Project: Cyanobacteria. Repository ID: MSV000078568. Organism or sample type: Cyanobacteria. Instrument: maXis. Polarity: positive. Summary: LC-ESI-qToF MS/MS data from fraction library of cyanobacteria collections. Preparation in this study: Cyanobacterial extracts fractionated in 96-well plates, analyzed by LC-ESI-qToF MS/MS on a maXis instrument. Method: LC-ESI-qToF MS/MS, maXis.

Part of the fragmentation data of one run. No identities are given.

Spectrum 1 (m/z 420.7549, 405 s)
Tall (above 30% of base peak): [420.750]
Medium (5-30%): [397.304 243.172 100.112 419.185 331.151 356.236 270.205 116.070 182.062 359.137 398.308 332.147 378.221 201.125 388.247 406.220 411.730 300.168 320.227 162.094 355.262]

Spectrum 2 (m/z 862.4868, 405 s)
Tall (above 30% of base peak): [862.477]
Medium (5-30%): [593.274 708.339 709.338 594.277]
Short (below 5%): [583.408 412.161 359.138 210.148 710.345 444.193 634.439 355.254 454.332 484.189 537.247 711.353 466.174 611.285 331.142 413.173 733.493]

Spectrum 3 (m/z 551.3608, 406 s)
Tall (above 30% of base peak): [551.353]
Medium (5-30%): [418.187 518.199]
Short (below 5%): [155.076 465.253 171.006 531.408 215.091 235.127 259.118 436.197 517.679 196.073 198.113 271.163 356.112 466.246 212.118 291.228 382.188 354.083 382.219]

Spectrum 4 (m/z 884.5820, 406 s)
Tall (above 30% of base peak): [884.571]
Medium (5-30%): [460.277 461.276]
Short (below 5%): [320.183 881.459 447.278 727.469 727.504 880.443 478.290 182.148 342.215 728.498 153.124 778.283 220.094 459.867 614.023 89.878 208.034 756.519 279.239]

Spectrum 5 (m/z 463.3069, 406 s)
Tall (above 30% of base peak): [430.272 432.272 199.091 372.245 370.248]
Medium (5-30%): [215.102 134.096 441.743 343.228 424.178 446.302 404.262 189.061 341.192 146.081 156.074 182.119 145.906 171.058 242.977 365.667 111.042]

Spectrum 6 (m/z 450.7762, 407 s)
Tall (above 30% of base peak): [450.771]
Medium (5-30%): [410.246 337.237 413.245 448.259 210.149 100.113 398.184 448.216 448.719 417.464 95.086 397.299 162.116 319.223 345.688 183.115 209.103 137.128 161.064 229.080 267.098]

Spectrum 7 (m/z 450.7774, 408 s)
Tall (above 30% of base peak): [450.771]
Medium (5-30%): [100.114 367.179 398.195 107.083 411.239 448.253 257.231 149.097 410.243 423.947 235.138 239.123 238.880 449.187 311.107 382.239 290.906 371.149 398.292 410.015 448.216]

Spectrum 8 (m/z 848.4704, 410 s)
Tall (above 30% of base peak): [848.459 694.324]
Medium (5-30%): [695.329 597.261 551.255]
Short (below 5%): [622.332 654.500 662.795 512.227 579.258 446.190 745.694 581.261 226.953 450.758 576.841 652.510 697.323 271.052 695.505 400.324 598.269]

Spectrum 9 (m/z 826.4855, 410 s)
Tall (above 30% of base peak): [826.478 444.193 359.142 331.145]
Medium (5-30%): [270.203 557.284 445.198 332.147 116.069 331.186 495.263 513.282 485.289 755.843 360.146 246.105 360.180 121.064 581.302 666.125 333.141 471.354]

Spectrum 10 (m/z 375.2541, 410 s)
Tall (above 30% of base peak): [375.249]
Medium (5-30%): [304.226 193.147 173.055 128.965 274.160 353.199 352.927 249.202 355.894 306.268 260.150]

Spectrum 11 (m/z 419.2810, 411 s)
Tall (above 30% of base peak): [419.278]
Medium (5-30%): [397.306 243.168 355.259 100.135 294.143 183.075 365.233 310.918 319.218 211.059 244.168 354.203 364.217 364.718 237.038 252.927 417.214]
Short (below 5%): [127.020 161.059 293.133 370.888]

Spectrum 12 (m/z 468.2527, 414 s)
Tall (above 30% of base peak): [432.270]
Medium (5-30%): [433.276 350.269 387.248 351.270 403.175 434.285 416.235 352.280 372.243 433.318 439.716 431.959 383.231 184.105 366.664 131.073 226.140 325.246 430.975 432.190 428.178]
